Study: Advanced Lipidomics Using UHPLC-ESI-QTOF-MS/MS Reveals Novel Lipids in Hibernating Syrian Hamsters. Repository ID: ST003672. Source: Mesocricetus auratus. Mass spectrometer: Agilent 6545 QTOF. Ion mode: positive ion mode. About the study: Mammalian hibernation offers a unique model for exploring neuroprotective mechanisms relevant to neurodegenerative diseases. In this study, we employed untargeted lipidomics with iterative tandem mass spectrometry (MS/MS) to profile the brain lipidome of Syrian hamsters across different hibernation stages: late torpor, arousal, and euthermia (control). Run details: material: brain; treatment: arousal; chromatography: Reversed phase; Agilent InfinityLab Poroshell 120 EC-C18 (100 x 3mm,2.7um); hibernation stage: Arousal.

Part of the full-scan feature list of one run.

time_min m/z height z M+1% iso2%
15.14 419.275 9.2e2 - - -
15.14 971.876 9.0e2 1 77 -
15.14 116.107 7.9e2 - - -
15.14 227.215 6.7e2 - - -
15.14 256.300 6.5e2 - - -
15.14 150.127 5.5e2 - - -
15.16 1023.891 1.1e3 1 72 -
15.16 742.992 7.8e2 - - -
15.16 736.997 6.1e2 - - -
15.17 660.990 1.3e3 - - -
15.17 449.395 1.1e3 - - -
15.17 883.771 1.0e3 - - -
15.17 458.324 6.4e2 - - -
15.17 542.426 5.5e2 - - -
15.19 945.859 4.2e3 1 62 27
15.19 904.833 1.4e3 - - -
15.19 899.746 9.7e2 - - -
15.19 509.020 9.3e2 - - -
15.19 925.764 8.3e2 - - -
15.19 909.789 7.3e2 - - -
15.19 344.298 5.9e2 - - -
15.21 185.013 2.4e3 - - -
15.21 878.817 1.9e3 - - -
15.21 179.118 8.4e2 - - -
15.21 164.922 7.0e2 - - -
15.22 103.955 7.6e2 - - -
15.22 443.012 6.1e2 - - -
15.24 873.730 2.9e3 1 61 26
15.24 857.756 2.8e3 1 59 22
15.24 765.577 7.2e2 - - -
15.24 950.896 5.4e2 - - -
15.26 558.438 6.6e2 - - -
15.26 528.410 5.7e2 - - -
15.27 361.365 5.7e2 - - -
15.27 689.523 5.3e2 - - -
15.29 318.279 1.1e3 - - -
15.29 355.368 8.6e2 - - -
15.29 466.372 5.6e2 - - -
15.31 351.195 7.1e2 - - -
15.31 585.444 5.7e2 - - -
15.31 550.987 5.3e2 - - -
15.31 553.371 5.2e2 - - -
15.32 243.978 1.0e3 - - -
15.32 882.977 7.9e2 - - -
15.34 108.081 7.5e2 - - -
15.34 393.298 6.5e2 - - -
15.34 553.529 6.0e2 - - -
15.36 131.006 2.0e3 - - -
15.36 216.959 1.2e3 - - -
15.36 1037.907 7.6e2 1 69 -
15.36 181.170 6.4e2 - - -
15.37 358.368 5.3e2 - - -
15.39 284.993 2.1e3 - - -
15.39 962.955 7.1e2 1 86 -
15.39 477.366 5.7e2 - - -
15.39 549.972 5.6e2 - - -
15.41 480.989 1.3e3 - - -
15.41 724.516 7.2e2 - - -
15.41 270.314 6.9e2 - - -
15.41 187.032 6.2e2 - - -
15.41 142.158 6.1e2 - - -
15.41 137.108 5.8e2 - - -
15.42 329.018 7.9e2 - - -
15.42 436.385 5.9e2 - - -
15.44 144.102 5.7e2 - - -
15.44 528.437 5.5e2 - - -
15.44 273.185 5.4e2 - - -
15.46 157.975 7.9e2 - - -
15.46 101.060 7.0e2 - - -
15.46 306.306 5.6e2 - - -
15.46 702.971 5.5e2 - - -
15.47 962.922 5.5e2 - - -
15.47 355.033 5.3e2 - - -
15.49 270.967 6.2e2 - - -
15.49 183.186 6.2e2 - - -
15.49 934.867 6.0e2 - - -
15.49 604.976 5.7e2 - - -
15.49 680.484 5.2e2 - - -
15.49 170.999 5.2e2 - - -
15.51 150.127 7.6e2 - - -
15.51 136.112 6.0e2 - - -
15.51 168.147 5.4e2 - - -
15.52 339.001 1.4e3 - - -
15.52 354.996 8.0e2 - - -
15.52 705.015 7.6e2 - - -
15.52 109.101 5.3e2 - - -
15.52 166.123 5.2e2 - - -
15.54 227.001 1.0e3 - - -
15.56 933.860 8.3e2 - - -
15.56 132.139 7.3e2 - - -
15.56 484.384 6.0e2 - - -
15.57 435.379 1.6e3 - - -
15.57 465.388 8.8e2 - - -
15.57 286.961 5.4e2 - - -
15.59 907.843 2.8e3 1 67 22
15.59 436.999 1.9e3 - - -
15.59 871.771 6.3e2 - - -
15.59 321.227 5.5e2 - - -
15.59 123.092 5.3e2 - - -
15.59 887.749 5.3e2 - - -
15.60 867.817 7.5e2 - - -
15.62 138.091 6.2e2 - - -
15.62 227.217 5.6e2 - - -
15.65 370.387 8.2e2 - - -
15.65 667.643 5.6e2 - - -
15.65 172.132 5.6e2 - - -
15.67 357.147 1.5e3 - - -
15.67 405.368 1.2e3 - - -
15.67 185.168 8.9e2 - - -
15.67 439.147 5.8e2 - - -
15.67 469.318 5.4e2 - - -
15.69 866.982 8.4e2 - - -
15.69 341.397 5.6e2 - - -
15.69 617.006 5.3e2 - - -
15.69 416.373 5.2e2 - - -
15.70 320.294 6.5e2 - - -
15.70 960.885 5.8e2 - - -
15.70 1052.922 5.8e2 - - -
15.70 228.196 5.8e2 - - -
15.72 629.000 1.0e3 - - -
15.72 379.280 6.8e2 - - -
15.74 644.995 1.4e3 - - -
15.74 128.126 1.4e3 - - -
15.74 591.023 1.1e3 - - -
15.74 976.973 8.5e2 1 79 -
15.74 550.628 6.8e2 - - -
15.74 1020.999 5.5e2 - - -
15.75 234.185 1.3e3 - - -
15.75 285.030 1.1e3 - - -
15.77 400.377 5.8e2 - - -
15.77 137.107 5.4e2 - - -
15.77 351.037 5.2e2 - - -
15.79 599.461 6.0e2 - - -
15.79 351.194 6.0e2 - - -
15.79 528.410 5.4e2 - - -
15.80 126.128 2.8e3 - - -
15.80 333.300 6.3e2 - - -
15.80 453.165 5.8e2 - - -
15.80 458.325 5.8e2 - - -
15.80 1051.921 5.6e2 - - -
15.80 440.358 5.5e2 - - -
15.80 339.038 5.3e2 - - -
15.84 159.037 1.6e3 - - -
15.84 400.345 1.0e3 - - -
15.84 477.368 7.6e2 - - -
15.84 565.362 6.0e2 - - -
15.84 715.011 6.0e2 - - -
15.84 409.002 5.6e2 - - -
15.85 300.988 7.5e2 - - -
15.85 393.298 6.5e2 - - -
15.87 226.992 9.7e2 - - -
15.89 589.530 9.2e2 - - -
15.89 116.107 8.3e2 - - -
15.90 363.311 1.0e3 - - -
15.90 973.890 8.4e2 1 81 -
15.90 427.388 8.1e2 - - -
15.92 171.139 6.3e2 - - -
15.92 119.089 5.2e2 - - -
15.94 461.286 7.5e2 - - -
15.94 790.586 6.1e2 - - -
15.94 228.196 5.2e2 - - -
15.95 947.874 3.2e3 1 70 -
15.95 298.347 7.5e2 - - -
15.95 797.016 6.0e2 - - -
15.95 334.223 5.7e2 - - -
15.95 454.374 5.2e2 - - -
15.97 110.084 1.1e3 - - -
15.97 465.388 7.7e2 - - -
15.97 776.572 7.2e2 - - -
15.97 911.800 5.7e2 - - -
15.97 927.778 5.5e2 - - -
15.97 571.429 5.4e2 - - -
15.99 901.762 2.8e3 1 74 26
15.99 906.848 1.1e3 - - -
15.99 177.013 6.1e2 - - -
15.99 351.037 5.5e2 - - -
15.99 372.166 5.3e2 - - -
16.00 300.289 7.6e2 - - -
16.00 773.643 5.4e2 - - -
16.00 251.184 5.3e2 - - -
16.02 885.787 3.2e3 1 61 23
16.04 371.228 7.6e2 - - -
16.04 187.032 5.4e2 - - -
16.05 391.351 1.9e3 - - -
16.07 122.097 6.2e2 - - -
16.09 152.144 2.0e3 - - -
16.09 327.201 1.5e3 - - -
16.09 128.126 1.4e3 - - -
16.09 120.984 6.8e2 - - -
16.09 341.397 5.9e2 - - -
16.10 101.107 2.6e3 - - -
16.14 403.361 2.5e3 - - -
16.14 558.436 5.9e2 - - -
16.14 396.961 5.2e2 - - -
16.15 202.217 1.2e3 - - -
16.15 117.147 7.8e2 - - -
16.15 496.984 7.0e2 - - -
16.15 192.138 6.9e2 - - -
16.15 565.966 5.3e2 - - -
16.17 199.187 8.7e2 - - -
